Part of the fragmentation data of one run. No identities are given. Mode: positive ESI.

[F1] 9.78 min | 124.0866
top [over 50%]: [124.0865]
mid [4 to 15%]: [83.0595]

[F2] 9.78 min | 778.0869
top [over 50%]: [693.9938]
high [15 to 50%]: [694.9963]
mid [4 to 15%]: [778.0822,737.0590,736.0237,663.4537,561.9655,518.3004,478.0576,469.9671,427.9669,407.1684,361.2757,356.0636,355.9561,326.9827,305.0563,275.9277,261.9546,259.9471,248.9140,243.9411,223.9341,215.9653,184.9669,165.1628,127.0724,99.0449]

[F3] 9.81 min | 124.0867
top [over 50%]: [124.0859]
mid [4 to 15%]: [83.0595]

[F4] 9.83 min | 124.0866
top [over 50%]: [124.0862]
high [15 to 50%]: [124.0362]
mid [4 to 15%]: [123.0906]
low [up to 4%]: [124.0591,124.0086,123.1142,123.0573]

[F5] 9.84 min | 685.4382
top [over 50%]: [685.4412]
mid [4 to 15%]: [683.5933,665.4630,662.2570,597.9695,310.2757,225.0457,178.0175,127.0766]
low [up to 4%]: [683.2971,672.6509,641.0214,637.2721,599.9438,496.2747,439.2690,378.0129,328.0780,323.1778,268.1231,225.9250,211.1566,193.0893,165.1250,153.0974,137.1047,112.9998,99.0862]

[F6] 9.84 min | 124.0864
top [over 50%]: [124.0866]
mid [4 to 15%]: [124.0405,123.0918,123.0752,123.0555]

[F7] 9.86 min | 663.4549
top [over 50%]: [663.4595,607.3957,495.2677,439.2056,327.0787]
high [15 to 50%]: [608.3969,552.3322,551.3264,496.2739,440.2020,384.1384,383.1403,293.1726,252.0401,251.0485]
mid [4 to 15%]: [611.9651,608.4562,598.5555,511.5182,497.2786,445.2855,351.1923,323.1492,227.0854,205.0130,202.0629,136.0691,101.0909]

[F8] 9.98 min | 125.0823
top [over 50%]: [125.0822]
mid [4 to 15%]: [115.9635]

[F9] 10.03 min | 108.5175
top [over 50%]: [87.0051]
high [15 to 50%]: [96.0299,96.0093]
mid [4 to 15%]: [104.0359,99.9469,90.9452]

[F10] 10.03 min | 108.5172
top [over 50%]: [96.0072,87.0044]
high [15 to 50%]: [106.0166,105.0142,98.0121,97.0089]
mid [4 to 15%]: [107.0112,100.0134,95.0139,90.8988,88.0273,88.0054,87.0627,86.0058,81.9989,78.0000,74.9977]

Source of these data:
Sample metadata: a blank or control run
